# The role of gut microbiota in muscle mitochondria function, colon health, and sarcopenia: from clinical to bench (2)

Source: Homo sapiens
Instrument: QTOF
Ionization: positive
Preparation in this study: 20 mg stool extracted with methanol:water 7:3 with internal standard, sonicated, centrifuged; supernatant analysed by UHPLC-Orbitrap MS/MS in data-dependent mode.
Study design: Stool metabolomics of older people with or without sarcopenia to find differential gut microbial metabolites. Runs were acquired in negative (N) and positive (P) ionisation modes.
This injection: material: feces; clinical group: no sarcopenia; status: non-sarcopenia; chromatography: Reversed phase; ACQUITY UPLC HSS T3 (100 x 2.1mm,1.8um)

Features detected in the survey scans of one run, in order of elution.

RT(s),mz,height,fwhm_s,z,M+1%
104,166.073,8.3e2,3,-,-
104,298.114,8.1e2,3,-,-
104,174.964,7.0e2,35,-,-
104,209.078,6.4e2,6,-,-
104,170.002,5.7e2,3,-,-
104,158.937,5.1e2,32,-,-
104,217.038,4.8e2,8,-,-
104,160.076,4.2e2,4,-,-
104,319.164,4.2e2,3,-,-
104,184.108,3.7e2,3,-,-
104,190.988,3.5e2,21,-,-
105,70.958,8.6e2,35,-,-
105,249.126,7.8e2,5,-,-
105,151.061,7.2e2,3,-,-
105,201.123,6.1e2,4,-,-
105,245.161,4.7e2,3,-,-
105,159.993,4.1e2,23,-,-
105,226.117,3.2e2,4,-,-
106,250.094,6.8e2,4,-,-
106,200.103,4.3e2,3,-,-
106,229.118,3.9e2,12,-,-
106,69.070,6.1e2,10,-,-
106,209.128,4.7e2,5,-,-
106,141.005,3.9e2,4,-,-
106,153.979,3.8e2,28,-,-
107,195.147,8.7e2,4,-,-
107,88.076,5.4e2,7,-,-
108,79.055,1.3e3,4,-,-
108,210.050,7.0e2,3,-,-
108,188.069,4.3e2,2,-,-
108,212.091,4.2e2,6,-,-
108,228.135,3.9e2,5,-,-
108,91.055,1.1e3,4,-,-
108,204.033,1.0e3,4,-,-
108,93.070,9.4e2,4,-,-
108,339.039,7.7e2,4,-,-
108,175.008,7.7e2,4,-,-
108,87.100,7.1e2,9,-,-
108,369.112,5.1e2,2,-,-
108,105.045,5.0e2,3,-,-
108,268.127,4.5e2,4,-,-
108,290.170,4.4e2,3,-,-
108,280.026,4.4e2,2,-,-
108,232.154,4.2e2,3,-,-
109,242.150,9.1e2,6,-,-
109,267.029,6.0e2,4,-,-
109,286.035,4.6e2,3,-,-
109,279.019,3.5e2,2,-,-
109,390.651,3.3e2,3,-,-
109,295.129,9.4e2,7,-,-
110,282.145,4.4e2,6,-,-
110,272.160,1.2e3,4,-,-
110,294.143,3.4e2,2,-,-
110,192.962,2.8e2,5,-,-
111,211.106,6.9e2,4,-,-
111,282.119,5.2e2,3,-,-
111,167.057,1.0e3,3,-,-
111,143.118,8.3e2,5,-,-
111,274.175,5.6e2,3,-,-
111,177.949,4.4e2,6,-,-
111,197.128,3.3e2,5,-,-
112,180.979,1.2e3,38,-,-
112,256.964,1.0e3,29,-,-
112,127.050,4.6e2,3,-,-
112,231.139,4.5e2,3,-,-
112,139.075,4.0e2,3,-,-
112,91.015,3.3e2,4,-,-
112,316.223,2.7e2,2,-,-
112,187.065,1.3e3,40,-,-
112,319.136,9.6e2,8,-,-
112,255.132,8.6e2,5,-,-
112,395.217,8.6e2,3,-,-
112,74.061,6.3e2,7,-,-
112,78.023,4.0e2,7,-,-
112,263.095,3.6e2,2,-,-
112,171.112,3.4e2,4,-,-
112,118.086,3.1e2,2,-,-
112,310.176,2.8e2,2,-,-
112,81.070,2.7e2,4,-,-
112,100.974,2.6e2,4,-,-
113,296.159,5.2e2,4,-,-
113,304.187,5.0e2,5,-,-
113,154.050,4.2e2,3,-,-
113,225.121,1.4e3,4,-,-
113,68.995,5.8e2,34,-,-
113,157.135,5.8e2,5,-,-
113,189.992,3.4e2,4,-,-
114,231.084,1.3e3,4,-,-
114,102.969,8.4e2,34,-,-
114,409.196,6.1e2,3,-,-
114,216.159,5.3e2,2,-,-
114,61.527,3.5e2,3,-,-
114,272.937,3.2e2,4,-,-
114,99.980,1.0e3,39,-,-
114,247.111,7.7e2,14,-,-
114,201.123,6.4e2,4,-,-
114,231.134,4.7e2,3,-,-
114,253.117,4.4e2,3,-,-
114,122.965,4.2e2,17,-,-
114,200.023,3.5e2,29,-,-
114,158.081,3.5e2,7,-,-
114,295.164,3.3e2,2,-,-
114,363.139,3.2e2,2,-,-
115,229.155,1.1e3,4,-,-
115,150.067,1.0e3,3,-,-
115,290.170,6.2e2,4,-,-
115,136.076,6.0e2,4,-,-
115,83.061,5.7e2,2,-,-
115,270.085,4.4e2,2,-,-
116,317.182,3.4e2,6,-,-
116,356.032,4.1e2,5,-,-
117,237.123,1.3e3,5,-,-
117,98.536,7.6e2,5,-,-
117,90.029,7.5e2,5,-,-
117,373.029,5.0e2,4,-,-
117,83.050,5.0e2,5,-,-
117,288.032,4.7e2,3,-,-
117,248.985,3.4e2,4,-,-
117,271.033,3.4e2,3,-,-
117,383.177,1.3e3,3,1,31
117,72.045,1.3e3,4,-,-
117,284.109,1.3e3,3,-,-
117,273.067,1.1e3,3,-,-
117,221.126,1.1e3,3,-,-
117,289.040,9.3e2,3,-,-
117,55.055,9.2e2,5,-,-
117,287.045,8.4e2,3,-,-
117,160.595,8.0e2,2,-,-
117,56.050,6.5e2,6,-,-
117,183.068,6.1e2,4,-,-
117,202.037,5.4e2,4,-,-
117,218.118,5.4e2,3,-,-
117,256.085,5.2e2,4,-,-
117,374.133,5.2e2,2,-,-
117,431.018,4.7e2,4,-,-
117,189.971,4.5e2,4,-,-
117,252.056,4.5e2,3,-,-
117,434.178,4.2e2,2,-,-
117,184.064,4.0e2,3,-,-
117,106.084,3.8e2,2,-,-
117,109.992,3.8e2,5,-,-
117,237.091,3.3e2,2,-,-
117,259.123,3.1e2,2,-,-
117,257.091,2.9e2,2,-,-
117,402.073,2.7e2,2,-,-
117,185.041,2.5e2,3,-,-
117,286.132,2.5e2,2,-,-
118,242.114,1.2e3,5,-,-
118,295.011,8.7e2,5,-,-
118,212.060,8.4e2,3,-,-
118,348.053,8.3e2,3,-,-
118,311.128,7.3e2,3,-,-
118,450.151,7.2e2,2,-,-
118,231.019,6.9e2,5,-,-
118,389.007,6.6e2,4,-,-
118,282.192,5.6e2,3,-,-
118,119.552,5.0e2,3,-,-
118,455.100,4.8e2,3,-,-
118,174.000,4.5e2,4,-,-
118,253.063,4.3e2,2,-,-
118,283.021,4.3e2,3,-,-
118,153.995,4.2e2,2,-,-
118,235.995,4.0e2,3,-,-
118,187.976,3.7e2,4,-,-
118,291.037,4.6e2,2,-,-
118,274.175,4.4e2,3,-,-
118,212.021,3.7e2,3,-,-
118,247.128,3.1e2,3,-,-
118,239.070,3.1e2,3,-,-
119,112.991,7.1e2,5,-,-
119,332.149,5.8e2,5,-,-
119,107.967,4.4e2,5,-,-
120,194.104,5.6e2,4,-,-
120,279.134,1.1e3,6,-,-
120,359.090,5.4e2,13,-,-
120,94.041,3.2e2,4,-,-
121,448.204,1.1e3,5,-,-
121,227.102,7.0e2,3,-,-
121,156.139,5.1e2,4,-,-
121,126.067,4.6e2,3,-,-
121,197.129,3.4e2,2,-,-
121,253.153,9.6e2,6,-,-
121,232.154,4.9e2,4,-,-
121,142.086,4.8e2,2,-,-
121,209.092,4.5e2,2,-,-
121,290.170,3.4e2,3,-,-
122,170.997,7.2e2,4,-,-
122,233.079,5.2e2,2,-,-
122,277.191,5.1e2,5,-,-
122,89.060,4.9e2,2,-,-
122,158.938,4.0e2,32,-,-
122,332.217,3.5e2,2,-,-
122,397.038,2.6e2,3,-,-
122,245.983,2.6e2,2,-,-
122,73.011,1.0e3,4,-,-
122,84.045,5.4e2,7,-,-
122,118.086,4.7e2,5,-,-
122,332.181,4.5e2,3,-,-
122,283.126,4.5e2,6,-,-
122,100.944,3.2e2,11,-,-
122,215.990,2.5e2,4,-,-
123,53.020,5.7e2,64,-,-
123,203.176,4.0e2,2,-,-
123,156.978,3.5e2,35,-,-
123,142.954,3.0e2,8,-,-
123,258.069,1.1e3,3,-,-
123,202.107,9.4e2,3,-,-
123,196.097,8.8e2,6,-,-
123,330.165,4.9e2,3,-,-
123,184.097,4.4e2,2,-,-
123,200.023,3.2e2,18,-,-
124,90.056,6.4e2,2,-,-
124,352.148,3.7e2,2,-,-
124,158.082,3.2e2,4,-,-
124,251.974,3.0e2,4,-,-
124,136.930,4.9e2,20,-,-
124,224.114,3.8e2,2,-,-
124,78.023,2.8e2,8,-,-
125,354.152,8.0e2,3,-,-
125,176.989,7.4e2,16,-,-
125,125.026,4.7e2,65,-,-
125,348.177,3.4e2,2,-,-
125,126.999,3.2e2,8,-,-
125,115.953,2.8e2,9,-,-
125,269.185,7.6e2,4,-,-
125,359.265,4.5e2,5,-,-
125,179.070,3.8e2,4,-,-
125,234.124,3.6e2,4,-,-
126,253.118,1.3e3,4,-,-
126,71.953,5.8e2,99,-,-
126,112.953,4.7e2,40,-,-
126,94.041,4.0e2,5,-,-
126,331.949,3.3e2,13,-,-
126,347.194,3.1e2,2,-,-
126,171.981,3.0e2,5,-,-
126,142.976,1.1e3,124,-,-
126,68.995,6.4e2,25,-,-
126,136.076,4.6e2,7,-,-
126,143.019,4.4e2,40,-,-
126,295.165,4.4e2,3,-,-
126,181.086,3.7e2,2,-,-
127,302.207,6.5e2,4,-,-
127,409.146,5.7e2,3,-,-
127,317.182,5.1e2,4,-,-
127,345.212,4.9e2,3,-,-
127,81.017,3.5e2,13,-,-
127,252.109,7.6e2,3,-,-
127,226.108,7.2e2,4,-,-
127,136.062,6.4e2,5,-,-
127,247.129,5.6e2,4,-,-
127,273.144,4.1e2,2,-,-
127,274.213,3.8e2,2,-,-
127,155.070,3.7e2,4,-,-
127,128.951,3.6e2,23,-,-
127,111.984,3.4e2,12,-,-
127,197.079,3.3e2,6,-,-
127,262.981,2.5e2,7,-,-
128,341.206,5.8e2,2,-,-
128,290.170,4.4e2,2,-,-
128,379.186,2.8e2,3,-,-
128,395.217,8.2e2,3,-,-
128,237.159,7.3e2,3,-,-
128,280.129,6.5e2,4,-,-
128,271.081,5.3e2,3,-,-
128,293.063,4.7e2,2,-,-
129,294.144,1.3e3,4,-,-
129,181.073,6.9e2,2,-,-
129,375.186,5.7e2,3,-,-
129,191.022,5.5e2,48,-,-
129,225.123,5.2e2,3,-,-
129,96.962,2.7e2,3,-,-
129,215.139,4.8e2,8,-,-
129,278.222,4.8e2,3,-,-
129,265.191,4.0e2,4,-,-
129,318.166,3.4e2,3,-,-
130,332.218,6.3e2,4,-,-
130,153.980,4.6e2,17,-,-
130,164.093,4.1e2,4,-,-
130,387.270,3.6e2,2,-,-
130,185.164,3.9e2,3,-,-
130,118.086,3.7e2,9,-,-
131,277.191,4.7e2,2,-,-
131,269.122,3.8e2,3,-,-
131,259.111,3.5e2,3,-,-
131,141.005,3.0e2,7,-,-
131,331.197,4.3e2,5,-,-
131,304.187,4.1e2,5,-,-
131,319.138,3.2e2,3,-,-
132,315.192,7.8e2,5,-,-
132,122.965,4.6e2,61,-,-
132,272.937,3.5e2,50,-,-
132,314.206,3.1e2,4,-,-
132,83.060,5.0e2,2,-,-
132,332.181,3.7e2,9,-,-
133,194.038,9.1e2,5,-,-
133,289.154,5.9e2,3,-,-
133,319.164,4.0e2,3,-,-
133,126.066,4.0e2,3,-,-
133,83.050,3.6e2,2,-,-
133,225.074,1.0e3,3,-,-
133,175.123,6.3e2,3,-,-
133,148.112,6.2e2,2,-,-
133,182.091,3.8e2,2,-,-
134,409.146,7.8e2,4,-,-
134,225.123,7.4e2,4,-,-
134,277.117,7.1e2,3,-,-
134,166.087,9.1e2,8,-,-
134,302.208,5.3e2,4,-,-
134,288.191,5.1e2,3,-,-
134,115.952,2.9e2,6,-,-
135,116.070,9.7e2,25,-,-
135,274.175,4.9e2,5,-,-
135,273.216,4.8e2,2,-,-
135,302.138,4.0e2,2,-,-
135,296.162,3.9e2,2,-,-
135,126.092,7.0e2,3,-,-
135,304.150,6.8e2,4,-,-
135,207.111,6.7e2,3,-,-
135,250.094,3.5e2,2,-,-
136,142.954,3.4e2,9,-,-
136,111.984,3.2e2,11,-,-
136,143.118,3.1e2,2,-,-
136,246.008,7.1e2,3,-,-
136,334.194,6.9e2,2,-,-
136,190.050,5.9e2,3,-,-
136,222.076,2.9e2,2,-,-
137,263.142,1.1e3,4,-,-
137,225.100,1.1e3,3,-,-
137,417.306,3.6e2,2,-,-
137,69.070,3.5e2,2,-,-
137,69.995,6.6e2,61,-,-
137,259.176,5.9e2,4,-,-
138,272.233,5.9e2,3,-,-
138,77.039,5.5e2,5,-,-
138,233.041,3.0e2,2,-,-
139,253.127,8.0e2,2,-,-
139,181.096,6.6e2,2,-,-
139,224.128,5.5e2,2,-,-
139,192.068,5.1e2,3,-,-
139,216.102,4.7e2,4,-,-
139,230.158,4.7e2,18,-,-
139,247.165,4.2e2,4,-,-
139,103.055,3.8e2,4,-,-
139,91.015,3.7e2,31,-,-
139,187.180,1.1e3,4,-,-
139,79.055,5.2e2,9,-,-
139,239.089,3.8e2,9,-,-
139,223.094,3.6e2,5,-,-
140,203.139,7.0e2,4,-,-
140,295.201,4.2e2,3,-,-
141,150.085,6.5e2,3,-,-
141,163.117,4.6e2,2,-,-
141,324.154,4.0e2,4,-,-
141,174.058,3.6e2,2,-,-
141,115.953,2.6e2,4,-,-
141,191.089,1.2e3,3,-,-
141,309.181,6.9e2,4,-,-
141,172.134,6.8e2,3,-,-
141,346.197,5.3e2,3,-,-
141,237.160,5.2e2,2,-,-
141,251.137,4.9e2,15,-,-
141,154.123,4.0e2,2,-,-
141,164.123,3.8e2,2,-,-
141,490.252,3.6e2,4,-,-
142,245.150,1.0e3,4,-,-
142,197.080,4.6e2,22,-,-
142,289.939,4.4e2,54,-,-
142,295.128,4.4e2,3,-,-
142,146.060,1.4e3,4,-,-
142,132.081,4.9e2,3,-,-
142,359.182,3.8e2,2,-,-
143,159.092,7.4e2,3,-,-
143,144.081,5.4e2,3,-,-
143,89.060,9.1e2,3,-,-
143,133.086,8.9e2,2,-,-
143,130.065,4.8e2,4,-,-
144,200.023,3.1e2,6,-,-
144,138.092,6.1e2,2,-,-
144,321.166,5.6e2,5,-,-
144,77.039,2.7e2,4,-,-
145,317.207,8.8e2,4,-,-
145,284.150,7.3e2,14,-,-
145,234.116,6.4e2,6,-,-
145,263.142,1.1e3,3,-,-
145,267.180,3.5e2,3,-,-
145,298.016,3.5e2,2,-,-
146,119.073,7.6e2,2,-,-
146,91.055,6.1e2,6,-,-
146,233.149,5.8e2,4,-,-
146,118.066,5.7e2,6,-,-
146,141.008,4.4e2,4,-,-
146,276.135,3.9e2,2,-,-
146,136.930,3.5e2,4,-,-
146,155.070,3.4e2,13,-,-
146,109.065,3.1e2,3,-,-
146,111.044,4.1e2,3,-,-
147,279.206,1.3e3,3,-,-
147,97.065,3.5e2,4,-,-
147,322.175,3.5e2,2,-,-
147,136.925,3.2e2,15,-,-
